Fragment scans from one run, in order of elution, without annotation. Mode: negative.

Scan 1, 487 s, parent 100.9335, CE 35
64.0058  38
69.0112  34
78.0510  35
100.9333  100

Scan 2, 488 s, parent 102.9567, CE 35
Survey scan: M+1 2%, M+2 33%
51.5946  88
63.2519  100
84.8009  99

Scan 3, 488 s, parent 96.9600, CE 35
54.0548  2
78.9587  70
79.9571  31
81.8950  2
96.9598  100

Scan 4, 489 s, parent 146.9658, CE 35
50.9449  5
61.9110  4
61.9880  100
99.9251  8
100.9255  9
100.9329  5
102.9316  30
102.9374  7

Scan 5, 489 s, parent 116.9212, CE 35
73.0290  1
99.9255  100
100.9256  6

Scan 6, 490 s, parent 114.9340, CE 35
68.4654  8
97.9310  100
98.9720  8
114.9337  83

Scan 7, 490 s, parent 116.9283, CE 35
99.9255  100
100.9256  7
116.9281  94

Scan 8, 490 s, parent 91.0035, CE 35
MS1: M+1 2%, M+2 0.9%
52.8215  99
52.8229  88
62.4385  100
66.6463  90
72.2942  90
88.2774  90

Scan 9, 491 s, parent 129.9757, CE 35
57.1660  8
61.9880  100
76.3009  6
88.0399  10
105.4754  6
105.6649  7
109.9082  7
120.3157  6

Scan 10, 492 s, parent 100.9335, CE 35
64.0169  66
88.9546  54
100.9332  100

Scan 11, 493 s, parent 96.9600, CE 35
59.9067  2
78.9587  65
79.9571  39
96.9598  100

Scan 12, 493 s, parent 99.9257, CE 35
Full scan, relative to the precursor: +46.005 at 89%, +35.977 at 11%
51.9254  12
52.0240  16
74.9081  13
99.9254  100

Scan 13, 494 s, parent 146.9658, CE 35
52.9285  7
52.9300  6
61.9880  100
64.9076  6
100.9255  9
100.9331  7
102.9316  42
102.9375  10
142.9022  6

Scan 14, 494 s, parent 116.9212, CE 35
73.0291  1
99.9255  100
100.9256  5

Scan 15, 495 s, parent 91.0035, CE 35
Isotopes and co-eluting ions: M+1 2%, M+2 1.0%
53.9901  100
63.4195  100
79.8816  93

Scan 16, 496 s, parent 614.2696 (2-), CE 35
87.0559  14
96.0089  100
129.0666  32
173.4685  24
226.0825  13
231.1250  14
338.1359  11
368.1446  13
446.4485  10
482.7118  11
491.7175  38
531.2187  14
540.2267  76
605.2618  72
614.2686  98
927.4164  11
1002.5596  11
1102.3066  11

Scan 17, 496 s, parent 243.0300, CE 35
67.0921  3
77.0722  3
95.0798  4
100.9329  4
116.9280  9
118.9659  27
146.9608  100
153.0780  3
160.9765  6
174.9556  77
187.0392  6
225.1123  7
243.0295  95

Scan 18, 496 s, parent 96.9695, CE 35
64.0745  3
78.9587  100
79.9570  65

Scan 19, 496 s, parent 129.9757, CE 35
61.0097  10
61.9880  100
64.0799  9
88.0401  24

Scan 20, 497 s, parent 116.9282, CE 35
99.9255  100
100.9256  6
116.9281  87

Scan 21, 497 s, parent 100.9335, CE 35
58.9098  71
68.9603  62
72.0332  55
100.9333  100

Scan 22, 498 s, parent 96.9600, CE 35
57.1755  2
58.2065  2
78.9587  70
79.9570  38
80.7090  3
96.9598  100

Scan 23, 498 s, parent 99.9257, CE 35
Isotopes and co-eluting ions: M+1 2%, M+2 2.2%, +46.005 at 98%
58.2263  16
59.0298  14
65.4742  17
99.9255  100

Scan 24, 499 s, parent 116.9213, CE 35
73.0290  1
99.9255  100
100.9256  6

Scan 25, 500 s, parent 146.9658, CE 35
61.9881  100
100.9330  5
102.9317  33
102.9375  9
104.8782  5
134.8917  5

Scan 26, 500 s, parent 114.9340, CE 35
70.0732  7
94.0387  7
97.9310  100
107.0090  7
114.9337  86

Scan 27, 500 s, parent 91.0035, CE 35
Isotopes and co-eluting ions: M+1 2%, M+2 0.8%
53.1301  92
53.2260  88
66.4028  96
80.1333  97
88.8631  100

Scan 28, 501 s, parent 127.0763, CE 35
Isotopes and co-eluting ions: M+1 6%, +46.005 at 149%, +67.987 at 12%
126.9044  100
127.0145  67

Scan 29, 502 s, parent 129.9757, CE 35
53.0021  8
61.9880  100
88.0399  9
97.9309  8

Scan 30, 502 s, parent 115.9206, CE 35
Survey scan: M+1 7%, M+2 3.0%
83.9303  2
98.0244  1
99.9255  100
115.9204  89

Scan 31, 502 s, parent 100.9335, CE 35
55.0973  74
55.2369  79
56.2099  76
69.8972  75
70.5083  94
84.1862  83
87.6022  89
96.0135  100

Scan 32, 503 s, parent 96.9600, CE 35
70.9083  2
78.9587  67
79.9570  30
96.9598  100

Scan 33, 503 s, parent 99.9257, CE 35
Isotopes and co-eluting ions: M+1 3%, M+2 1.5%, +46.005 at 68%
51.0549  14
60.9018  15
67.0759  17
69.9920  15
99.9254  100

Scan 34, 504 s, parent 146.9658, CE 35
57.9344  4
59.9851  4
61.9880  100
81.0761  4
89.0240  4
99.9254  5
100.9255  8
100.9333  9
102.9316  31
102.9372  6

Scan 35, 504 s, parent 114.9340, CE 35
56.2943  7
57.1765  8
57.3490  8
64.0206  8
67.1734  8
68.3580  7
97.9310  83
101.4823  7
114.9337  100

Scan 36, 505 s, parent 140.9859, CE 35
62.9182  100
78.0759  97
78.9486  97
87.0224  98
94.0834  100

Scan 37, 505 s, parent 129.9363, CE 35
56.9293  8
59.9561  10
61.9880  100
88.0398  10

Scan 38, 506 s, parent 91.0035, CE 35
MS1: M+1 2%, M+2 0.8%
50.8885  83
50.9790  74
61.0972  84
68.1647  100
72.8640  90

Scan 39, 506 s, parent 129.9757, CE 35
61.9880  100
88.0400  14
97.9309  10
99.8537  8

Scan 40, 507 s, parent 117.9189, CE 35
55.9832  4
99.9256  21
100.9256  100
101.9238  16
101.9294  4
106.8646  4
116.0548  3

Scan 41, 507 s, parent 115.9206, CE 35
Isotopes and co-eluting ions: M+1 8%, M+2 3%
83.9305  1
99.9255  100
115.9203  77

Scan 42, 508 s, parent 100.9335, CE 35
55.0835  100
62.8294  83

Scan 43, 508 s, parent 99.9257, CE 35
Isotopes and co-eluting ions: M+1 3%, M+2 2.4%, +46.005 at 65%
51.6445  14
59.7478  18
60.0930  16
73.3011  14
73.6836  15
76.4109  17
96.7274  15
99.9255  100

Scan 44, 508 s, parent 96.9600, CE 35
73.1048  2
78.9587  73
79.9570  42
96.9598  100

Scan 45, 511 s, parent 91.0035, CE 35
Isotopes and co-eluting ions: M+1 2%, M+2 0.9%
50.9892  99
57.0230  100
57.0783  82

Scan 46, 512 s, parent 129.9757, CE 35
54.5834  7
61.9880  100
79.4735  7
87.6934  8
109.3548  7
118.3334  7
119.1185  8

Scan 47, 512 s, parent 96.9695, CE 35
51.1266  3
51.1616  3
51.5979  4
51.6413  4
52.6443  3
53.4540  4
54.0943  3
57.7941  4
58.3477  3
62.2087  3
67.1418  3
78.9587  100
79.9570  48
88.2218  4

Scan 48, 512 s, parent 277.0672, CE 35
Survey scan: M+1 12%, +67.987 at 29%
55.0260  4
79.9164  5
100.9332  5
141.0915  11
148.8103  8
148.8191  4
163.9881  6
165.0746  6
181.0841  10
209.0790  100
225.1023  5

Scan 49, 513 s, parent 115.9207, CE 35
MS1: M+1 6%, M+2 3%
83.9303  2
99.9255  100
115.9203  84

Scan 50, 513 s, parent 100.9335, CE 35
51.2478  83
57.0222  100
57.3824  87
57.7577  78
76.2093  82
82.8198  83
84.6687  87
100.9332  97

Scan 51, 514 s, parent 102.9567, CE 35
55.0789  95
59.4698  93
61.5383  100
81.5100  94
91.5867  94
99.5976  98

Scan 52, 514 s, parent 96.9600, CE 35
53.0483  3
78.9587  75
79.9570  37
96.9598  100

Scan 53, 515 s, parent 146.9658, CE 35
61.9880  100
100.9331  6
102.9316  26
102.9376  7
124.1515  3
146.9656  4

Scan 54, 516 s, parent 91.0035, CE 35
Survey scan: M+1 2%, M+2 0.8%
53.0671  97
55.4414  100

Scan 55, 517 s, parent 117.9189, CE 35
58.9972  4
59.0057  3
61.8881  3
86.0792  4
99.0585  4
99.9254  26
100.9256  100
101.9239  21
117.9186  14

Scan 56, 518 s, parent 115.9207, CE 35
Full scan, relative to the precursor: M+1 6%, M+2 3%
83.9304  2
99.9254  100
115.9203  84

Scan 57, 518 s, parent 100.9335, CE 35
51.1538  70
53.4200  80
54.7967  100
59.3860  84
60.3029  87
91.8792  91

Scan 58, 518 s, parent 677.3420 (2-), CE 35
99.0559  10
141.0665  24
145.0977  15
147.0592  7
189.0699  100
297.6660  7
318.1616  5
462.2356  5
542.2766  23
551.2825  23
564.2913  8
573.2961  26
622.3189  11
646.3213  22
659.3292  5
668.3345  92
668.8363  13
677.3395  76

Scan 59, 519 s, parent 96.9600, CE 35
78.0050  2
78.9587  69
79.9570  35
96.9598  100

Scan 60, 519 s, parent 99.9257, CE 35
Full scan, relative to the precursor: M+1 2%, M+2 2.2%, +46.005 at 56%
55.1377  15
62.1070  14
75.4096  15
78.6294  13
81.6375  13
99.9256  100

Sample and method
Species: Homo sapiens
MS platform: Thermo Fusion Tribrid Orbitrap
Study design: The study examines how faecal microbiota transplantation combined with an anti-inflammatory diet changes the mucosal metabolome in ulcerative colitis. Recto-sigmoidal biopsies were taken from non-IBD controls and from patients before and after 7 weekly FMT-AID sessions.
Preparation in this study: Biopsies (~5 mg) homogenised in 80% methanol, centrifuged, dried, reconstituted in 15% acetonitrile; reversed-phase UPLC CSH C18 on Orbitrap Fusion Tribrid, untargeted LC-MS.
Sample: material: colon biopsy; clinical group: ulcerative colitis; treatment: after FMT-AID; chromatography: Reversed phase; ACQUITY UPLC CSH C18 (100 x 1 mm, 1.7 um)
Study: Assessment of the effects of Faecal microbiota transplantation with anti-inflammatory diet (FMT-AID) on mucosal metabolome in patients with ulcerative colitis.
